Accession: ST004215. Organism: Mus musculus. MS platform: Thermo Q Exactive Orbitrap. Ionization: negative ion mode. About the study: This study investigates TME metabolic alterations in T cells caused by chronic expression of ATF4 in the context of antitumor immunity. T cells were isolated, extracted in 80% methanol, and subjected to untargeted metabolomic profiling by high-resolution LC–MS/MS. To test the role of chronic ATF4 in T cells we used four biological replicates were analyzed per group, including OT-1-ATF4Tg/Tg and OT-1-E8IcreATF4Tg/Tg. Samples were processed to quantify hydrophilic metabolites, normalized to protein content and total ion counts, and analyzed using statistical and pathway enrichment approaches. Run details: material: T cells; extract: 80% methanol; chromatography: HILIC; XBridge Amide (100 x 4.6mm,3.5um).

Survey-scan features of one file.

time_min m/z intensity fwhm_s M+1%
11.09 89.1127 2.5e5 7 -
11.09 134.8946 1.7e5 48 -
11.09 613.1427 1.6e5 7 30
11.09 98.9668 1.6e5 14 -
11.09 136.8916 6.8e4 24 -
11.09 98.9558 6.4e4 12 -
11.09 131.0927 4.8e4 22 -
11.09 323.0285 4.3e4 24 -
11.09 170.8926 3.3e4 7 -
11.09 250.9812 2.8e4 21 -
11.09 220.9709 2.4e4 21 -
11.09 124.0025 2.4e4 43 -
11.09 135.8947 2.3e4 24 -
11.09 130.0227 2.2e4 22 -
11.09 116.9285 2.1e4 22 -
11.09 154.9187 2.1e4 10 -
11.12 131.0350 2.5e5 77 -
11.12 89.0471 1.5e5 15 -
11.12 128.0403 5.2e4 68 -
11.12 311.1094 4.2e4 12 -
11.12 227.0047 3.5e4 172 -
11.12 129.0325 3.2e4 36 -
11.12 210.9315 2.2e4 9 -
11.12 271.2275 2.0e4 17 -
11.12 166.0144 1.8e4 16 -
11.15 61.9882 1.1e5 55 -
11.15 208.9344 4.5e4 19 -
11.15 172.9578 3.7e4 29 -
11.15 238.8915 2.4e4 9 -
11.18 94.9806 8.6e4 56 -
11.18 129.9332 8.1e4 14 -
11.18 284.0984 4.4e4 10 -
11.18 267.2327 2.1e4 21 -
11.21 116.0751 6.6e4 51 -
11.21 128.0308 5.2e4 49 -
11.21 154.0509 3.6e4 68 -
11.21 222.0618 3.3e4 14 -
11.21 225.0615 2.2e4 12 -
11.21 313.0439 2.0e4 12 -
11.23 130.0511 4.2e5 17 -
11.23 89.0341 9.1e4 10 -
11.23 229.0116 6.2e4 27 -
11.23 130.1044 5.7e4 58 -
11.23 110.9852 5.1e4 29 -
11.23 138.0307 2.3e4 43 -
11.23 295.1396 2.0e4 15 -
11.26 130.0832 1.9e5 17 -
11.26 89.0152 1.0e5 24 -
11.26 116.0683 6.5e4 15 -
11.26 141.0227 5.1e4 31 -
11.26 347.0398 4.6e4 14 -
11.26 128.0313 3.6e4 12 -
11.26 127.8826 2.8e4 26 -
11.26 213.0880 2.3e4 33 -
11.26 300.0488 2.0e4 17 -
11.26 128.9020 1.8e4 14 -
11.26 175.0615 1.6e4 10 -
11.26 155.0712 1.6e4 9 -
11.29 603.0040 1.5e5 20 19
11.29 89.0344 8.5e4 34 -
11.29 130.0712 5.6e4 14 -
11.29 540.0526 4.6e4 10 -
11.29 130.0984 4.1e4 37 -
11.29 129.0607 3.0e4 10 -
11.32 272.0000 3.1e4 8 -
11.32 260.1121 2.1e4 32 -
11.35 194.9370 1.9e5 8 -
11.35 89.0021 1.5e5 20 -
11.35 330.8700 7.6e4 8 -
11.35 269.0876 6.6e4 7 -
11.35 232.8927 3.7e4 8 -
11.35 292.9137 3.7e4 7 -
11.35 234.0979 2.5e4 61 -
11.35 156.0304 1.9e4 19 -
11.38 156.9369 2.3e5 27 -
11.38 333.0591 1.6e5 10 -
11.38 263.0970 7.8e4 15 -
11.38 156.0013 4.6e4 143 -
11.38 144.0415 3.7e4 25 -
11.38 138.0560 3.2e4 24 -
11.38 278.9290 2.6e4 15 -
11.38 164.0787 2.6e4 15 -
11.38 151.0236 2.6e4 63 -
11.38 123.0087 2.5e4 61 -
11.38 61.0202 2.2e4 20 -
11.40 162.9570 4.8e4 25 -
11.40 153.0306 3.7e4 54 -
11.40 252.1086 3.3e4 22 -
11.40 199.0975 2.7e4 22 -
11.40 136.9911 2.1e4 20 -
11.43 130.0832 2.0e5 15 -
11.43 89.0477 1.3e5 25 -
11.43 156.9670 1.2e5 22 -
11.43 221.0305 6.3e4 10 -
11.43 217.0118 5.1e4 15 -
11.43 180.0416 4.5e4 12 -
11.43 136.9415 3.3e4 18 -
11.43 207.0509 2.8e4 83 -
11.43 213.0168 2.4e4 13 -
11.43 200.1291 2.4e4 13 -
